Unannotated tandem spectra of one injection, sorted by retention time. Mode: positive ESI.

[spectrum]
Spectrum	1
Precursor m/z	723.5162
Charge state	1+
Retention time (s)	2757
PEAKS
146.9817 <12>
148.9986 <2>
184.0731 <23>
185.0776 <4>
194.9869 <2>
259.9452 <2>
267.2885 <2>
540.4741 <100>
664.4666 <35>
675.3830 <2>

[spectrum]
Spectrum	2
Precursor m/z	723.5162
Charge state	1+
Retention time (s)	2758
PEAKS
359.3391 <4>
364.3879 <12>
365.3599 <7>
552.6119 <6>
597.5662 <7>
664.4930 <100>
678.6167 <4>
705.6495 <11>
706.5271 <5>
723.5177 <11>

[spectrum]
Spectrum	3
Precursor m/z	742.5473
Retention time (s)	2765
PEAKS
183.9615 <35>
601.5223 <51>
649.5062 <17>
679.5975 <6>
683.4807 <37>
696.5288 <12>
697.4580 <100>
698.3523 <8>
724.5171 <31>
725.5082 <9>

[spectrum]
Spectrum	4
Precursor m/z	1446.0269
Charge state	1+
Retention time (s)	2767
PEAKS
700.6006 <41>
701.5258 <100>
717.7568 <10>
767.4462 <9>
1115.8000 <13>
1188.8192 <16>
1207.2823 <20>
1240.0867 <17>
1291.6451 <16>
1325.0693 <11>

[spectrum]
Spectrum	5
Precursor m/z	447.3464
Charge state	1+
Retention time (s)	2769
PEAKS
85.1039 <15>
141.0702 <63>
148.9589 <10>
289.0737 <100>
289.8844 <1>
307.1499 <26>
430.8967 <1>

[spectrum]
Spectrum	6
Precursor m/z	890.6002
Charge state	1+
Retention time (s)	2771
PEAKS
258.1508 <59>
350.4118 <18>
633.5654 <70>
634.4076 <19>
705.5948 <85>
789.6477 <43>
803.5272 <24>
832.6660 <35>
858.5493 <34>
872.4564 <100>

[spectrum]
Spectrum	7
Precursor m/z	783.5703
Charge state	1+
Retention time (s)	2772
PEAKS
102.0549 <12>
124.9994 <4>
184.0732 <100>
185.0767 <13>
195.0026 <21>
205.0047 <3>
214.9498 <4>
510.4745 <5>
584.5107 <6>
589.5052 <3>

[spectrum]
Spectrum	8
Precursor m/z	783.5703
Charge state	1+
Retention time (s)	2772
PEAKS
184.0172 <44>
583.7013 <20>
584.5875 <100>
599.6798 <22>
611.6682 <30>
642.6080 <35>
682.6361 <24>
709.5753 <20>
724.6587 <14>
765.5996 <70>

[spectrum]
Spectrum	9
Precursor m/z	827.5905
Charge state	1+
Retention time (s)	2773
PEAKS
95.0857 <4>
97.0648 <3>
102.0551 <100>
109.1013 <3>
121.1012 <4>
135.1168 <3>
184.0732 <9>
279.2681 <12>
305.9804 <3>
324.2899 <4>

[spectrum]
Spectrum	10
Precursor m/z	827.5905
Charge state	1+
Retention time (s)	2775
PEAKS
324.2844 <28>
361.2681 <16>
441.2418 <3>
496.3968 <8>
542.3250 <32>
583.5453 <100>
767.6359 <4>
768.5630 <3>
782.5101 <30>
809.5671 <8>

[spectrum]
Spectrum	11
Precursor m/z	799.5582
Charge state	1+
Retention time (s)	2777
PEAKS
184.0407 <6>
551.5353 <20>
552.5270 <100>
585.6268 <5>
614.5967 <14>
740.0840 <6>
741.6687 <6>
743.5680 <8>
754.3480 <6>
781.6243 <24>

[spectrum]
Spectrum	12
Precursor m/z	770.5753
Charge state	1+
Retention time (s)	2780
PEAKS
269.2523 <1>
313.2118 <3>
421.2320 <3>
551.5367 <16>
552.5106 <24>
553.5048 <78>
554.3307 <3>
599.5120 <100>
600.4892 <2>
725.5223 <2>

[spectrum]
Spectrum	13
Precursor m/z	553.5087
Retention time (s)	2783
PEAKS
123.0785 <12>
124.0779 <9>
125.1518 <6>
137.0668 <12>
151.0996 <6>
221.1691 <11>
222.1294 <11>
239.1707 <97>
240.1674 <100>
241.1657 <23>

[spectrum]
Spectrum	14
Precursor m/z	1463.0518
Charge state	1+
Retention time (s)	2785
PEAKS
749.6989 <7>
912.5533 <41>
1056.8020 <7>
1165.0344 <7>
1206.7416 <100>
1390.9003 <10>
1403.0140 <14>
1418.7458 <7>
1445.2147 <22>
1463.0333 <32>

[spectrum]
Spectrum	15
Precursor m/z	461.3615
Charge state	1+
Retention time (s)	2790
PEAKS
85.0980 <27>
99.1011 <32>
141.0736 <66>
148.9988 <9>
155.0619 <57>
288.3492 <13>
289.0898 <100>
303.0704 <100>
307.1372 <26>
321.1592 <24>

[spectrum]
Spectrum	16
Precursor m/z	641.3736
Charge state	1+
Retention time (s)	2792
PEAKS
194.9710 <100>
560.4126 <10>
577.6005 <12>
578.5322 <27>
581.3976 <11>
586.3574 <18>
596.5197 <25>
606.1583 <14>
623.3788 <51>
624.3997 <29>

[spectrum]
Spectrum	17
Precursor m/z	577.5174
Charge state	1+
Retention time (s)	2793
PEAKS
135.0466 <3>
149.0845 <2>
151.0567 <3>
239.1578 <17>
247.2056 <7>
265.1815 <34>
321.2521 <12>
503.5225 <7>
559.6090 <3>
577.5131 <100>

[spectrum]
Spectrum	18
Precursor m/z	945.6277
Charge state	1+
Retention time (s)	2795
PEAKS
219.1678 <11>
261.1323 <9>
279.2052 <23>
362.1376 <26>
580.3882 <5>
624.4503 <100>
725.5648 <9>
799.5740 <14>
826.3367 <5>
885.6610 <5>

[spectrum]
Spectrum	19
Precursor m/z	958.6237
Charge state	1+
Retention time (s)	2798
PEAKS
550.3913 <14>
650.4926 <14>
651.6561 <35>
652.6778 <32>
653.5845 <100>
876.7186 <22>
898.5126 <20>
900.1444 <21>
913.5840 <16>
940.7595 <58>

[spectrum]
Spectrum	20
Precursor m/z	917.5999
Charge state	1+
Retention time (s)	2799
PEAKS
194.9271 <46>
219.1441 <18>
469.3364 <21>
470.3123 <33>
564.3782 <53>
612.6204 <17>
629.6957 <23>
799.5299 <100>
899.6754 <44>
900.6965 <16>

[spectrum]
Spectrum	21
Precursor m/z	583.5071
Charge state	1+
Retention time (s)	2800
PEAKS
269.1923 <16>
279.2106 <100>
285.2590 <15>
425.4955 <11>
491.4951 <26>
509.4934 <13>
520.4978 <10>
534.2144 <49>
538.4986 <11>
565.5449 <62>

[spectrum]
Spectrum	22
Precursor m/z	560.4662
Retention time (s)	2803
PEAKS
279.2716 <10>
361.3677 <17>
403.1496 <13>
461.3615 <100>
479.3924 <25>
497.4504 <29>
502.3607 <10>
515.4662 <26>
542.4777 <76>
543.4284 <26>

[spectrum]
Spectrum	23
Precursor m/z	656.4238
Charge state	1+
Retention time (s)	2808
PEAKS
387.1142 <1>
443.1768 <18>
499.2391 <100>
555.3018 <16>
611.3636 <1>

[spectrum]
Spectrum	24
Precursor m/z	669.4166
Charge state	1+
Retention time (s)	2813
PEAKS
431.1638 <18>
432.1103 <39>
564.0756 <18>
588.5909 <24>
605.5486 <17>
611.3391 <100>
613.2550 <27>
623.6905 <23>
624.3861 <30>
651.2283 <35>

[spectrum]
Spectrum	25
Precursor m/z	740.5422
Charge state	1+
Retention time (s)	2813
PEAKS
364.3466 <4>
568.5803 <4>
599.5956 <9>
639.3639 <4>
647.4417 <18>
659.5997 <4>
677.4427 <6>
695.4139 <100>
722.5052 <13>
723.5353 <7>

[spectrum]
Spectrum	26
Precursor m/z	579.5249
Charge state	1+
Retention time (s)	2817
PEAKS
239.2032 <38>
240.2010 <45>
241.1739 <17>
248.2126 <20>
265.2079 <79>
266.2346 <100>
267.2339 <46>
322.2610 <21>
323.2818 <14>
505.5489 <24>

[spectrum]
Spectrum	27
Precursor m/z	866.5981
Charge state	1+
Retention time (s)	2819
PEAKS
258.0495 <100>
577.4696 <21>
609.5320 <76>
622.5295 <19>
681.5920 <38>
765.6157 <41>
803.4484 <23>
808.6595 <22>
848.7393 <23>
849.7283 <11>

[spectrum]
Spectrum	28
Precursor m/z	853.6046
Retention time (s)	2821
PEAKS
324.2885 <12>
350.3060 <15>
361.3459 <5>
387.3212 <7>
522.4203 <5>
542.2881 <15>
568.3364 <14>
609.5538 <100>
807.8794 <4>
808.6644 <26>

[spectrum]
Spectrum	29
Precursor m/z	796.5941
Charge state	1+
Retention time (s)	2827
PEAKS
95.0856 <7>
109.1012 <5>
184.0730 <6>
313.2737 <4>
339.2892 <11>
340.2924 <5>
577.5178 <16>
578.5214 <28>
579.5251 <100>
625.5176 <9>

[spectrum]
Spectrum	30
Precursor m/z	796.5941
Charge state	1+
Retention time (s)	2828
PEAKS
552.5782 <3>
577.6322 <17>
578.6478 <34>
579.5529 <100>
580.4055 <4>
624.5894 <1>
625.5865 <18>
751.5453 <1>

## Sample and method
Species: Mus musculus
Acquired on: LTQ Orbitrap Velos Pro
Study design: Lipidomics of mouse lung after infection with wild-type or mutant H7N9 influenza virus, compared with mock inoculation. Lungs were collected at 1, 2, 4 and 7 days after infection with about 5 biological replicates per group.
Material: lung
Method: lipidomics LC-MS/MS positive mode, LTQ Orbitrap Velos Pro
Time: 4 days
Dataset: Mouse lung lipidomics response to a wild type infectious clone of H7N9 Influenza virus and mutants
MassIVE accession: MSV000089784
